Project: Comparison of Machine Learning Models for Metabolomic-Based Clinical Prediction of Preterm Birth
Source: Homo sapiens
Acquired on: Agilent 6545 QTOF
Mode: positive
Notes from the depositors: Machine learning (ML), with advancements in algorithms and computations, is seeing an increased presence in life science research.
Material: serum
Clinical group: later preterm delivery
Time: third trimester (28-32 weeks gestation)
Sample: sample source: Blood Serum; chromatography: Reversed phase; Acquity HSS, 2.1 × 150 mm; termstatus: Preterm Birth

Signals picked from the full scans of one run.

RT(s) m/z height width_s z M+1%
45 126.999 9.0e2 3 - -
45 73.532 3.0e3 3 - -
45 91.014 1.8e3 4 - -
45 157.083 1.2e3 14 - -
45 66.019 1.1e3 3 - -
45 68.982 8.4e2 4 - -
46 146.081 9.1e2 1 - -
46 291.154 6.1e2 2 - -
46 309.165 4.6e3 2 1 12
46 140.069 4.4e3 3 - -
46 130.086 3.8e3 2 - -
46 133.097 1.8e3 2 - -
46 295.149 1.6e3 2 - -
46 116.071 1.1e3 2 - -
46 146.165 6.0e2 6 - -
47 331.147 1.3e3 3 - -
47 204.957 8.9e2 2 - -
47 156.077 1.5e3 4 - -
47 272.944 1.1e3 2 - -
47 288.921 9.8e2 3 - -
47 220.935 8.3e2 2 - -
48 340.931 6.0e2 3 - -
48 189.160 1.8e3 4 - -
48 169.095 1.4e3 4 - -
48 212.040 7.8e2 4 - -
49 327.051 2.3e3 3 - -
49 177.061 1.3e3 3 - -
49 259.064 8.8e2 3 - -
49 353.129 8.7e2 3 - -
49 200.041 6.0e2 4 - -
49 906.822 3.0e3 2 1 10
49 974.810 2.1e3 2 - -
49 668.867 1.2e3 2 - -
49 378.899 1.0e3 3 - -
49 446.886 9.1e2 2 - -
49 736.855 8.6e2 2 - -
49 804.842 8.3e2 2 - -
49 600.880 8.0e2 2 - -
49 310.913 5.9e2 3 - -
49 872.828 5.9e2 2 - -
50 242.926 3.8e3 3 - -
50 448.178 1.7e3 1 - -
50 484.053 1.9e3 3 - -
50 556.858 1.8e3 2 - -
50 624.845 1.8e3 1 - -
51 416.066 4.0e3 3 - -
51 605.181 3.7e3 1 - -
51 420.884 3.4e3 2 - -
51 352.897 3.3e3 2 - -
51 221.018 3.1e3 4 - -
51 488.871 2.3e3 1 - -
51 284.910 1.2e3 2 - -
51 354.894 9.0e2 1 - -
51 422.880 8.9e2 1 - -
51 218.920 3.9e3 2 - -
51 410.855 1.6e3 1 - -
51 478.843 9.8e2 1 - -
51 232.897 9.0e2 2 - -
51 342.868 8.5e2 2 - -
51 412.852 7.1e2 2 - -
51 552.040 6.1e2 2 - -
52 274.881 7.2e2 3 - -
52 364.052 7.0e2 3 - -
52 400.826 6.2e2 2 - -
52 206.894 1.7e3 3 - -
52 208.891 1.1e3 3 - -
53 264.852 8.2e2 2 - -
53 266.849 6.0e2 2 - -
54 98.057 1.0e3 2 - -
54 152.022 9.6e2 4 - -
54 249.107 8.5e2 1 - -
54 383.115 1.6e3 8 - -
54 193.155 1.5e3 1 - -
54 432.693 1.1e3 4 - -
54 219.027 1.0e3 5 - -
54 129.102 6.3e2 9 - -
55 314.779 1.6e3 4 - -
55 258.817 1.2e3 4 - -
55 430.695 9.8e2 4 - -
55 96.922 8.5e2 5 - -
55 490.651 6.8e2 3 - -
55 320.966 6.2e2 7 - -
55 189.134 6.2e2 2 - -
55 488.654 6.0e2 3 - -
55 256.821 2.8e3 4 - -
55 254.824 2.1e3 4 - -
55 372.737 1.4e3 3 - -
55 316.776 8.4e2 4 - -
55 196.865 1.7e3 4 - -
55 154.059 1.2e3 8 - -
55 374.734 1.1e3 4 - -
55 312.782 8.5e2 4 - -
56 204.056 1.1e3 14 - -
56 80.948 3.9e3 7 - -
56 219.171 1.8e3 4 - -
56 198.862 1.5e3 5 - -
56 182.058 9.8e2 2 - -
56 160.035 8.8e2 8 - -
56 82.945 1.0e3 9 - -
56 318.969 7.3e2 7 - -
57 191.041 9.8e2 9 - -
57 100.112 8.9e2 9 - -
57 396.008 7.9e2 7 - -
57 218.175 1.1e3 6 - -
57 365.300 1.1e3 3 - -
58 134.118 1.6e3 8 - -
58 143.118 1.2e3 4 - -
58 162.051 9.3e2 4 - -
58 215.176 9.0e2 6 - -
58 332.167 7.0e2 4 - -
58 116.107 6.6e2 5 - -
58 338.050 3.8e3 8 1 9
58 102.092 2.3e3 7 - -
58 276.217 2.3e3 5 1 16
58 156.139 1.5e3 9 - -
58 215.141 1.3e3 6 - -
58 261.012 8.7e2 6 - -
58 136.112 8.5e2 5 - -
58 186.149 7.4e2 8 - -
58 395.302 6.5e2 3 - -
58 157.097 6.1e2 8 - -
58 204.159 5.9e2 8 - -
58 320.157 5.8e2 7 - -
58 180.102 2.9e3 6 1 13
58 302.130 2.6e3 6 - -
58 123.092 9.9e2 5 - -
58 306.152 6.7e2 6 - -
58 328.222 6.1e2 6 - -
58 102.128 1.7e3 6 - -
58 208.155 1.2e3 5 - -
58 169.058 1.1e3 10 - -
58 213.123 1.1e3 7 - -
58 217.155 8.0e2 8 - -
58 196.097 7.6e2 7 - -
58 208.095 6.8e2 8 - -
58 219.084 5.9e2 9 - -
59 241.155 1.9e3 7 1 19
59 172.133 1.0e3 7 - -
59 176.128 8.7e2 8 - -
59 227.125 3.8e3 8 1 16
59 160.097 9.3e2 10 - -
59 224.128 6.8e2 7 - -
59 150.112 1.1e3 9 - -
59 282.096 9.9e2 6 - -
59 136.076 6.1e2 8 - -
59 246.103 5.9e2 8 - -
60 138.054 2.0e3 13 - -
60 210.112 7.8e2 9 - -
60 90.055 7.6e2 12 - -
60 174.014 5.9e2 5 - -
60 225.123 8.5e2 6 - -
60 158.118 7.2e2 7 - -
60 188.128 2.0e3 8 - -
60 148.060 1.3e3 12 - -
60 120.066 1.2e3 12 - -
60 152.069 9.4e2 12 - -
60 269.185 6.9e2 7 - -
61 245.099 4.3e3 10 - -
61 182.081 2.4e3 8 - -
61 159.028 1.3e3 9 - -
61 137.046 1.2e3 9 - -
61 240.084 1.2e3 9 - -
61 262.129 9.3e2 9 - -
61 291.105 8.8e2 8 - -
61 261.094 6.7e2 9 - -
61 147.077 1.9e3 13 - -
61 263.110 1.8e3 8 - -
61 186.113 1.8e3 8 - -
61 128.071 1.0e3 8 - -
61 232.118 9.6e2 8 - -
61 174.113 6.1e2 6 - -
61 148.097 1.9e3 9 - -
61 205.047 1.8e3 9 - -
61 229.120 8.5e2 8 - -
61 172.097 6.0e2 9 - -
62 214.072 2.6e3 8 - -
62 169.036 2.2e3 7 - -
62 231.084 1.7e3 11 - -
62 198.074 1.6e3 9 - -
62 170.080 1.2e3 9 - -
62 187.108 1.1e3 8 - -
62 202.108 7.6e2 8 - -
62 72.081 3.4e3 10 - -
62 150.058 2.3e3 9 - -
62 208.070 1.9e3 8 - -
62 216.097 7.9e2 9 - -
62 209.090 7.5e2 8 - -
62 127.048 1.9e3 9 - -
62 218.103 1.8e3 12 - -
62 190.107 9.4e2 9 - -
62 146.093 8.2e2 9 - -
62 289.089 7.7e2 10 - -
62 228.084 7.6e2 10 - -
62 192.087 7.2e2 10 - -
62 142.048 6.5e2 9 - -
62 217.120 5.9e2 10 - -
63 140.032 8.3e2 9 - -
63 220.118 7.0e2 8 - -
63 133.080 1.5e3 10 - -
63 212.090 9.7e2 12 - -
